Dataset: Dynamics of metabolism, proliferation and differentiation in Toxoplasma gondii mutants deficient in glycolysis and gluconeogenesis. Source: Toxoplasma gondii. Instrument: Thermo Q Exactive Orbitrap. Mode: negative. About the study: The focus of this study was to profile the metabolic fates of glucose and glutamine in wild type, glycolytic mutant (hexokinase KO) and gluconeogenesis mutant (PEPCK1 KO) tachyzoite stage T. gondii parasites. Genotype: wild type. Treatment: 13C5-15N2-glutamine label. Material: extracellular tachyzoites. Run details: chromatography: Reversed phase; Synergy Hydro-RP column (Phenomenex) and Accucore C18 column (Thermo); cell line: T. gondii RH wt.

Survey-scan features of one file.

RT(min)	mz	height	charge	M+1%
1.39	426.884	7.9e4	-	-
1.39	796.787	7.4e4	-	-
1.39	540.821	6.6e4	-	-
1.39	535.823	6.4e4	-	-
1.39	507.873	6.3e4	-	-
1.39	223.902	6.2e4	-	-
1.39	824.747	6.0e4	-	-
1.39	189.931	3.7e4	-	-
1.39	890.796	3.5e4	-	-
1.39	332.963	3.3e4	-	-
1.39	602.884	2.5e5	1	63
1.39	126.904	1.8e5	-	-
1.39	328.881	1.5e5	-	-
1.39	650.816	1.5e5	-	-
1.39	760.837	1.5e5	-	-
1.39	748.820	1.4e5	-	-
1.39	761.838	1.3e5	-	-
1.39	472.925	1.3e5	-	-
1.39	145.050	1.0e5	-	-
1.39	473.926	9.2e4	-	-
1.39	568.823	8.8e4	-	-
1.39	319.890	7.5e4	-	-
1.39	556.842	6.2e4	-	-
1.39	358.945	4.0e4	-	-
1.40	138.868	2.9e5	-	-
1.40	694.788	2.2e5	-	-
1.40	630.879	1.9e5	-	-
1.40	552.846	1.9e5	-	-
1.40	197.902	1.8e5	-	-
1.40	188.971	1.7e5	-	-
1.40	520.892	1.5e5	1	19
1.40	632.877	1.4e5	-	-
1.40	562.868	1.3e5	-	-
1.40	520.858	1.1e5	-	-
1.40	390.935	1.1e5	-	-
1.40	666.828	9.5e4	-	-
1.40	458.839	8.9e4	-	-
1.40	764.797	7.9e4	-	-
1.40	376.920	6.6e4	-	-
1.40	554.844	3.2e4	-	-
1.40	504.881	3.5e5	1	42
1.40	422.887	3.4e5	-	-
1.40	406.910	3.0e5	1	13
1.40	432.911	2.5e5	-	-
1.40	536.868	2.3e5	1	42
1.40	140.867	2.0e5	-	-
1.40	318.930	1.9e5	-	-
1.40	314.900	1.6e5	-	-
1.40	442.861	1.6e5	-	-
1.40	490.900	1.3e5	-	-
1.40	184.857	1.2e5	-	-
1.40	489.904	1.1e5	-	-
1.40	444.859	1.0e5	-	-
1.40	316.899	8.1e4	-	-
1.40	332.876	6.5e4	-	-
1.40	424.885	3.8e4	-	-
1.40	303.954	3.7e4	-	-
1.41	616.996	2.8e5	1	49
1.41	534.973	2.5e5	-	-
1.41	138.870	2.4e5	-	-
1.41	438.865	1.9e5	-	-
1.41	762.932	1.7e5	1	49
1.41	634.974	1.6e5	-	-
1.41	190.890	1.4e5	-	-
1.41	306.869	1.1e5	-	-
1.41	294.927	1.0e5	-	-
1.41	664.931	8.1e4	-	-
1.41	730.821	3.4e5	1	47
1.41	118.965	3.4e5	-	-
1.41	746.799	3.0e5	-	-
1.41	648.953	2.9e5	-	-
1.41	182.859	2.4e5	-	-
1.41	416.933	2.0e5	-	-
1.41	302.874	1.9e5	-	-
1.41	154.932	1.4e5	-	-
1.41	715.845	1.1e5	-	-
1.41	762.777	1.1e5	-	-
1.41	474.899	9.5e4	-	-
1.41	330.926	9.3e4	-	-
1.41	584.886	3.4e5	1	48
1.41	275.056	3.3e5	-	-
1.41	302.952	3.2e5	-	-
1.41	556.891	2.7e5	-	-
1.41	312.904	2.6e5	-	-
1.41	716.940	2.6e5	-	-
1.41	572.869	2.5e5	1	36
1.41	286.975	2.5e5	-	-
1.41	417.043	2.3e5	-	-
1.41	188.893	2.1e5	-	-
1.41	426.932	2.1e5	-	-
1.41	557.892	2.0e5	-	-
1.41	144.903	2.0e5	-	-
1.41	633.977	1.7e5	-	-
1.41	476.854	1.6e5	-	-
1.41	401.066	1.5e5	-	-
1.41	558.889	1.5e5	-	-
1.41	102.988	1.3e5	-	-
1.41	949.292	1.2e5	-	-
1.41	182.945	1.0e5	-	-
1.41	390.039	9.0e4	-	-
1.42	465.053	2.5e5	-	-
1.42	652.873	2.4e5	1	40
1.42	700.806	2.2e5	-	-
1.42	602.960	2.1e5	-	-
1.42	784.927	2.0e5	-	-
1.42	284.020	1.8e5	-	-
1.42	290.991	1.8e5	-	-
1.42	346.895	1.8e5	-	-
1.42	152.978	1.8e5	-	-
1.42	814.785	1.6e5	-	-
1.42	458.027	1.6e5	-	-
1.42	376.895	1.5e5	-	-
1.42	830.922	1.3e5	-	-
1.42	442.910	1.2e5	-	-
1.42	150.982	1.1e5	-	-
1.42	198.922	1.0e5	-	-
1.42	370.940	1.0e5	-	-
1.42	147.963	8.9e4	-	-
1.42	398.001	7.7e4	-	-
1.42	348.892	4.5e4	-	-
1.42	473.002	3.6e5	-	-
1.42	522.915	3.2e5	-	-
1.42	540.990	2.9e5	-	-
1.42	736.839	2.5e5	-	-
1.42	343.043	2.4e5	-	-
1.42	684.983	2.1e5	-	-
1.42	670.948	2.0e5	-	-
1.42	485.031	1.9e5	-	-
1.42	497.008	1.9e5	-	-
1.42	738.837	1.7e5	-	-
1.42	852.915	1.5e5	-	-
1.42	524.913	1.3e5	-	-
1.42	768.792	1.2e5	-	-
1.42	451.002	1.2e5	-	-
1.42	459.023	1.2e5	-	-
1.42	261.076	1.1e5	-	-
1.42	898.910	9.9e4	-	-
1.43	752.975	3.0e5	-	-
1.43	836.941	2.8e5	-	-
1.43	590.903	2.4e5	-	-
1.43	820.803	2.3e5	-	-
1.43	738.935	1.9e5	-	-
1.43	564.998	1.8e5	-	-
1.43	299.023	1.8e5	-	-
1.43	456.863	1.7e5	-	-
1.43	639.994	1.6e5	-	-
1.43	526.015	1.5e5	-	-
1.43	640.992	1.5e5	-	-
1.43	594.003	1.1e5	-	-
1.43	724.957	9.7e4	-	-
1.43	131.082	3.5e5	-	-
1.43	758.833	3.4e5	-	-
1.43	608.977	3.3e5	-	-
1.43	820.965	2.6e5	-	-
1.43	742.855	2.5e5	-	-
1.43	553.019	2.5e5	-	-
1.43	774.809	2.2e5	-	-
1.43	414.883	1.7e5	-	-
1.43	382.912	1.5e5	-	-
1.43	380.939	1.3e5	-	-
1.43	301.020	1.2e5	-	-
1.43	352.008	9.7e4	-	-
1.44	722.959	3.7e5	-	-
1.44	423.060	3.4e5	-	-
1.44	790.946	2.9e5	-	-
1.44	764.850	2.6e5	-	-
1.44	676.965	2.5e5	-	-
1.44	439.038	2.5e5	-	-
1.44	680.885	2.4e5	-	-
1.44	491.048	2.4e5	-	-
1.44	744.952	2.3e5	-	-
1.44	326.905	2.2e5	-	-
1.44	565.049	2.2e5	-	-
1.44	667.004	2.1e5	-	-
1.44	507.025	2.1e5	-	-
1.44	858.933	2.0e5	-	-
1.44	826.821	1.8e5	-	-
1.44	812.940	1.6e5	-	-
1.44	888.952	1.4e5	-	-
1.44	128.034	1.3e5	-	-
1.44	910.949	3.5e5	-	-
1.44	780.827	3.4e5	-	-
1.44	768.954	3.2e5	-	-
1.44	614.993	3.2e5	-	-
1.44	592.838	2.6e5	-	-
1.44	531.029	2.6e5	-	-
1.44	682.980	2.6e5	-	-
1.44	575.013	2.3e5	-	-
1.44	599.016	2.2e5	-	-
1.44	660.826	2.2e5	-	-
1.44	904.928	2.2e5	-	-
1.44	524.851	2.1e5	-	-
1.44	513.042	2.1e5	-	-
1.44	832.837	2.0e5	-	-
1.44	643.000	2.0e5	-	-
1.44	627.131	1.8e5	-	-
1.44	763.107	1.7e5	-	-
1.44	559.035	1.6e5	-	-
1.44	728.814	1.6e5	-	-
1.44	327.010	1.6e5	-	-
1.44	679.141	1.6e5	-	-
1.44	760.834	1.4e5	-	-
1.45	445.055	3.4e5	-	-
1.45	395.054	3.2e5	-	-
1.45	702.879	3.2e5	-	-
1.45	666.843	3.0e5	-	-
1.45	826.986	2.1e5	-	-
1.45	246.936	2.1e5	-	-
1.45	750.967	1.9e5	-	-
1.45	899.079	1.4e5	-	-
1.45	818.955	1.3e5	-	-
1.45	786.844	3.6e5	-	-
1.45	796.965	3.0e5	-	-
1.45	724.874	2.7e5	-	-
1.45	734.831	2.5e5	-	-
1.45	289.033	2.5e5	-	-
1.45	848.979	2.4e5	-	-
1.45	482.871	2.2e5	-	-
1.45	501.173	2.0e5	-	-
1.45	527.012	1.8e5	-	-
1.45	831.091	1.7e5	-	-
1.45	905.099	1.7e5	-	-
1.45	207.999	1.7e5	-	-
1.45	581.030	1.2e5	-	-
1.46	556.876	3.4e5	-	-
1.46	769.124	3.4e5	-	-
1.46	334.041	2.9e5	-	-
1.46	370.886	2.9e5	-	-
1.46	628.057	2.8e5	-	-
1.46	708.827	2.6e5	-	-
1.46	438.874	2.4e5	-	-
1.46	672.861	2.4e5	-	-
1.46	550.859	2.4e5	-	-
1.46	232.932	2.3e5	-	-
1.46	328.986	2.3e5	-	-
1.46	506.862	2.2e5	-	-
1.46	864.951	2.2e5	-	-
1.46	837.109	2.2e5	-	-
1.46	714.845	2.1e5	-	-
1.46	704.972	2.1e5	-	-
1.46	300.920	1.9e5	-	-
1.46	612.994	1.9e5	-	-
1.46	634.824	1.9e5	-	-
1.46	566.836	1.7e5	-	-
1.46	680.981	1.7e5	-	-
1.46	766.943	1.6e5	-	-
1.46	562.980	1.5e5	-	-
1.46	282.031	1.3e5	-	-
1.46	444.892	3.4e5	-	-
1.46	390.902	3.3e5	-	-
1.46	302.899	3.3e5	-	-
1.46	636.985	3.1e5	-	-
1.46	770.964	3.0e5	-	-
1.46	545.007	3.0e5	-	-
1.46	526.856	2.9e5	-	-
1.46	628.972	2.8e5	-	-
1.46	646.858	2.6e5	-	-
1.46	422.897	2.6e5	-	-
1.46	512.879	2.6e5	-	-
1.46	424.023	2.2e5	-	-
1.46	759.094	2.2e5	-	-
1.46	493.026	2.1e5	-	-
1.46	458.889	2.0e5	-	-
1.46	698.955	1.9e5	-	-
1.46	368.037	1.8e5	-	-
1.46	368.907	1.5e5	-	-
1.46	494.993	1.5e5	-	-
1.46	261.038	1.1e5	-	-
1.46	128.959	3.7e5	-	-
1.46	477.019	3.6e5	-	-
1.46	356.035	3.6e5	-	-
1.46	357.021	3.4e5	-	-
1.46	691.107	3.4e5	-	-
1.46	626.957	3.3e5	-	-
1.46	570.838	3.3e5	-	-
1.46	764.945	3.2e5	-	-
1.46	234.912	3.1e5	-	-
1.46	568.841	3.0e5	-	-
1.46	650.962	2.8e5	-	-
1.46	120.954	2.8e5	-	-
1.46	278.908	2.6e5	-	-
1.46	760.935	2.5e5	-	-
1.46	594.844	2.4e5	-	-
1.46	692.948	2.4e5	-	-
1.46	694.945	2.4e5	-	-
1.46	625.117	2.3e5	-	-
1.46	636.827	2.2e5	-	-
1.46	562.824	2.2e5	-	-
1.46	410.871	1.9e5	3	96
1.46	516.984	1.9e5	-	-
1.46	516.827	1.8e5	-	-
1.46	580.868	1.6e5	-	-
1.46	563.191	1.5e5	-	-
1.46	584.972	1.5e5	-	-
1.46	181.976	1.5e5	-	-
1.46	259.120	1.4e5	-	-
1.47	380.873	3.5e5	-	-
1.47	582.975	3.3e5	-	-
1.47	426.848	3.1e5	-	-
1.47	494.836	2.8e5	-	-
1.47	292.871	2.6e5	-	-
1.47	413.994	2.3e5	-	-
1.47	448.861	1.4e5	-	-
1.47	514.987	3.5e5	-	-
1.47	324.891	1.9e5	-	-
1.47	560.810	1.8e5	-	-
1.47	308.078	1.7e5	-	-
1.47	372.841	1.6e5	-	-
1.48	344.881	3.2e5	-	-
1.48	360.858	2.8e5	-	-
1.48	684.915	2.1e5	-	-
1.48	466.990	1.6e5	-	-
1.48	614.931	3.5e5	-	-
1.48	616.928	3.0e5	-	-
1.48	334.852	2.6e5	-	-
1.48	254.906	2.5e5	-	-
1.48	682.918	2.4e5	-	-
1.48	136.931	2.3e5	-	-
1.48	414.980	2.3e5	-	-
1.48	508.796	2.2e5	-	-
1.48	683.075	2.1e5	-	-
1.48	362.813	1.8e5	-	-
1.48	482.967	1.5e5	-	-
1.49	276.893	3.6e5	-	-
1.49	212.020	3.6e5	-	-
1.49	492.822	3.3e5	-	-
1.49	358.844	3.3e5	-	-
1.49	304.854	3.1e5	-	-
1.49	370.844	3.1e5	-	-
1.49	300.885	3.0e5	-	-
1.49	382.849	2.8e5	-	-
1.49	216.928	2.7e5	-	-
1.49	332.855	2.6e5	-	-
1.49	222.886	2.6e5	-	-
1.49	468.987	2.5e5	-	-
1.49	350.830	2.4e5	-	-
1.49	246.895	2.4e5	-	-
1.49	558.813	2.1e5	-	-
1.49	608.896	2.1e5	-	-
1.49	566.755	2.1e5	-	-
1.49	341.043	2.0e5	-	-
1.49	358.008	1.9e5	-	-
1.49	548.784	1.8e5	-	-
1.49	608.739	1.7e5	-	-
1.49	418.817	1.6e5	-	-
1.49	482.793	3.4e5	-	-
1.49	352.784	3.0e5	-	-
1.49	440.808	2.8e5	-	-
1.49	348.832	2.8e5	-	-
1.49	280.845	2.2e5	-	-
1.49	136.917	2.0e5	-	-
1.49	460.738	1.9e5	-	-
1.50	464.732	3.2e5	-	-
1.50	410.742	3.0e5	-	-
1.50	540.752	2.9e5	-	-
1.50	530.723	2.7e5	-	-
1.50	388.760	2.6e5	-	-
1.50	572.946	2.4e5	-	-
1.50	488.738	2.4e5	-	-
1.50	614.841	2.3e5	-	-
1.50	422.748	2.2e5	-	-
1.50	272.032	2.0e5	-	-
1.50	490.736	2.0e5	-	-
1.50	264.867	1.9e5	-	-
1.50	617.132	1.9e5	-	-
1.50	672.890	1.8e5	-	-
1.50	266.864	1.8e5	-	-
1.50	360.816	1.8e5	-	-
1.50	430.983	1.7e5	-	-
1.50	162.838	1.6e5	-	-
1.50	606.899	3.5e5	-	-
1.50	438.811	3.4e5	-	-
1.50	594.874	3.3e5	-	-
1.50	480.796	3.0e5	-	-
1.50	498.767	3.0e5	-	-
1.50	306.830	3.0e5	-	-
1.50	478.709	2.9e5	-	-
1.50	506.955	2.9e5	-	-
1.50	232.897	2.8e5	-	-
1.50	556.725	2.5e5	-	-
1.50	224.883	2.5e5	-	-
1.50	470.767	2.5e5	-	-
1.50	448.840	2.4e5	-	-
1.50	520.694	2.3e5	-	-
1.50	496.770	2.2e5	-	-
1.50	532.720	2.0e5	-	-
1.50	630.904	1.9e5	-	-
1.50	481.956	1.9e5	-	-
1.50	222.916	3.6e5	-	-
1.50	841.215	3.3e5	-	-
1.50	564.915	3.3e5	-	-
1.50	664.858	3.2e5	-	-
1.50	393.936	3.1e5	-	-
1.50	656.826	2.8e5	-	-
1.50	670.803	2.5e5	-	-
1.50	428.782	2.5e5	-	-
1.51	433.186	3.5e5	-	-
1.51	237.189	3.4e5	-	-
1.51	460.649	3.3e5	-	-
1.51	246.874	3.0e5	-	-
